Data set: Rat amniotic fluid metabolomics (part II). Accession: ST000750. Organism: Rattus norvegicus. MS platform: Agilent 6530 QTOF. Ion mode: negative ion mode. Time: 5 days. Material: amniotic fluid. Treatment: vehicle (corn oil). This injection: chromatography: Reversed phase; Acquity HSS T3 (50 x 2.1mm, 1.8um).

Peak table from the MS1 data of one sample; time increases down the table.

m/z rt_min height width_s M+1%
460.203 22.95 1.2e3 5 -
700.446 22.95 8.8e2 4 -
827.463 22.96 1.1e3 6 82
445.205 22.97 2.5e3 15 -
474.205 22.97 1.5e3 7 -
826.467 22.97 1.4e3 12 65
477.302 22.98 3.6e3 3 -
513.278 22.98 3.1e3 3 -
518.155 22.98 2.9e3 8 -
371.233 22.98 2.7e3 4 -
816.441 22.98 2.3e3 7 57
503.179 22.98 1.1e3 8 -
352.920 22.98 1.0e3 6 -
521.165 22.98 9.0e2 9 -
512.202 22.98 2.2e3 12 -
504.169 22.99 2.3e3 5 -
407.155 22.99 2.1e3 5 -
315.253 22.99 1.7e3 6 -
473.363 22.99 1.2e3 7 -
419.173 22.99 1.2e3 3 -
398.176 22.99 1.2e3 6 -
405.216 22.99 1.0e3 5 -
508.123 23.00 2.2e3 6 -
379.156 23.00 1.5e3 17 31
502.175 23.01 3.3e3 14 -
514.196 23.01 1.2e3 10 -
148.929 23.01 1.1e3 7 -
102.944 23.02 2.9e3 3 -
516.156 23.03 3.6e3 9 37
506.132 23.03 2.1e3 9 -
519.152 23.03 1.1e3 5 -
510.123 23.03 1.0e3 6 -
238.932 23.03 9.0e2 24 -
173.927 23.03 3.3e3 14 -
182.900 23.05 1.6e3 14 -
218.958 23.05 9.0e2 6 -
372.901 23.06 1.6e3 14 -
508.873 23.06 1.2e3 8 -
231.930 23.06 9.8e2 34 -
295.262 23.07 1.6e3 5 -
446.905 23.07 1.0e3 12 -
316.946 23.07 9.4e2 23 -
482.874 23.07 9.2e2 9 -
425.268 23.08 1.8e3 3 -
508.877 23.08 1.2e3 10 -
505.206 23.08 9.5e2 2 -
129.937 23.08 3.1e3 14 -
300.901 23.08 9.7e2 9 -
378.918 23.09 1.8e3 14 -
171.139 23.09 1.5e3 13 -
148.935 23.09 1.2e3 10 -
174.870 23.09 1.1e3 13 -
209.834 23.09 9.3e2 5 -
207.836 23.10 2.5e3 8 -
321.217 23.10 1.1e3 5 -
284.928 23.10 9.2e2 9 -
284.876 23.10 9.1e2 24 -
188.904 23.11 9.1e2 13 -
205.840 23.12 2.5e3 8 -
227.201 23.12 2.4e3 15 -
414.889 23.12 1.1e3 14 -
346.902 23.12 1.0e3 15 -
440.888 23.13 1.7e3 13 -
203.886 23.13 1.6e3 8 -
159.947 23.13 1.3e3 16 -
184.900 23.13 1.2e3 14 -
885.549 23.13 1.1e3 19 -
911.571 23.14 1.6e3 3 63
313.172 23.15 2.1e3 21 -
617.186 23.16 2.1e3 5 -
517.152 23.16 1.8e3 6 41
679.156 23.16 1.4e3 9 -
539.167 23.16 1.3e3 5 -
425.160 23.17 2.3e3 5 -
424.169 23.17 1.9e3 5 -
419.163 23.17 1.6e3 2 -
913.585 23.17 1.2e3 4 65
957.741 23.18 3.2e3 3 55
409.208 23.18 3.0e3 4 -
787.466 23.18 2.7e3 4 50
415.132 23.18 2.5e3 4 29
440.156 23.18 2.5e3 4 -
889.755 23.18 2.4e3 3 62
907.728 23.18 2.4e3 3 74
666.452 23.18 2.4e3 3 -
471.188 23.18 2.3e3 4 28
405.173 23.18 2.2e3 4 -
409.138 23.18 2.2e3 4 -
709.453 23.18 2.1e3 3 40
498.141 23.18 2.1e3 3 -
725.491 23.18 2.0e3 3 41
418.162 23.18 1.8e3 3 -
381.194 23.18 1.8e3 3 -
399.193 23.18 1.7e3 3 -
460.176 23.18 1.7e3 3 -
667.459 23.18 1.7e3 2 -
442.154 23.18 1.6e3 6 -
781.446 23.18 1.6e3 3 55
398.215 23.18 1.6e3 3 -
542.166 23.18 1.5e3 3 -
663.426 23.18 1.4e3 3 -
450.184 23.18 1.4e3 4 -
647.477 23.18 1.2e3 3 -
777.436 23.18 1.2e3 3 -
684.459 23.18 1.2e3 4 56
895.770 23.18 9.7e2 2 -
461.167 23.18 9.5e2 4 -
293.180 23.18 9.0e2 6 -
321.232 23.18 3.8e3 3 18
446.190 23.18 3.4e3 4 38
487.226 23.18 2.7e3 5 -
437.197 23.18 2.5e3 4 43
393.270 23.18 2.4e3 3 -
567.536 23.18 1.8e3 4 41
499.177 23.18 1.8e3 4 34
708.463 23.18 1.6e3 3 -
737.447 23.18 1.6e3 3 45
849.431 23.18 1.3e3 4 -
509.111 23.18 1.2e3 5 -
641.455 23.18 1.2e3 4 48
507.115 23.18 1.2e3 4 -
477.202 23.18 1.2e3 4 -
932.750 23.18 1.1e3 4 68
755.413 23.18 1.1e3 4 -
420.162 23.18 9.2e2 3 -
555.213 23.18 9.1e2 4 -
549.197 23.19 3.8e3 5 27
432.199 23.19 2.9e3 5 -
422.170 23.19 2.6e3 3 -
543.178 23.19 2.2e3 5 36
481.323 23.19 2.2e3 3 -
517.147 23.19 1.8e3 3 41
855.451 23.19 1.6e3 4 44
442.231 23.19 1.1e3 4 -
369.240 23.19 1.1e3 14 -
591.181 23.19 1.1e3 5 -
917.422 23.19 1.1e3 4 -
470.198 23.20 2.6e3 5 -
381.257 23.20 1.7e3 3 -
611.167 23.20 1.5e3 5 -
607.156 23.20 1.0e3 4 -
481.329 23.21 1.7e3 12 -
483.327 23.21 9.5e2 28 -
747.138 23.21 9.4e2 3 -
102.933 23.23 3.7e3 6 -
191.861 23.23 2.6e3 5 -
283.109 23.23 2.4e3 3 -
203.885 23.23 2.4e3 4 -
165.894 23.23 2.3e3 4 -
135.898 23.23 2.2e3 8 -
193.856 23.23 1.9e3 7 -
153.869 23.23 1.6e3 5 -
125.873 23.23 1.5e3 4 -
195.811 23.23 1.3e3 4 -
162.931 23.23 1.2e3 7 -
967.004 23.23 1.1e3 25 30
271.835 23.23 9.1e2 14 -
201.889 23.24 3.5e3 49 -
142.928 23.24 1.7e3 75 -
121.905 23.24 1.7e3 7 -
149.919 23.24 1.6e3 4 -
197.808 23.24 1.6e3 3 -
155.866 23.24 1.1e3 5 -
195.848 23.24 1.1e3 3 -
211.917 23.24 1.0e3 3 -
189.912 23.24 9.0e2 3 -
409.310 23.25 3.6e3 4 44
321.220 23.25 2.0e3 4 -
284.929 23.26 9.4e2 4 -
379.268 23.27 1.8e3 19 30
101.024 23.28 2.3e3 79 -
148.934 23.28 1.0e3 6 -
184.901 23.30 1.3e3 10 -
297.278 23.31 2.2e3 4 32
576.859 23.31 9.1e2 48 -
300.904 23.31 8.9e2 9 66
198.931 23.33 1.3e3 63 -
188.902 23.33 9.2e2 19 -
570.846 23.34 9.9e2 9 -
379.155 23.36 1.2e3 26 -
293.180 23.36 9.8e2 13 -
335.296 23.37 2.2e3 3 -
385.310 23.38 2.3e3 3 -
165.897 23.39 1.4e3 4 -
148.932 23.39 1.1e3 6 -
184.899 23.39 1.0e3 4 -
278.901 23.41 1.0e3 4 -
459.222 23.41 9.5e2 17 -
215.868 23.41 9.3e2 3 -
138.894 23.43 2.3e3 20 -
414.889 23.43 1.2e3 49 -
587.409 23.43 1.1e3 3 -
482.877 23.43 1.1e3 22 -
313.170 23.43 1.1e3 5 -
502.854 23.43 9.1e2 16 -
260.907 23.44 9.4e2 5 -
102.945 23.46 3.0e3 13 -
544.846 23.46 9.0e2 33 -
550.863 23.48 1.1e3 18 -
440.888 23.48 1.9e3 48 -
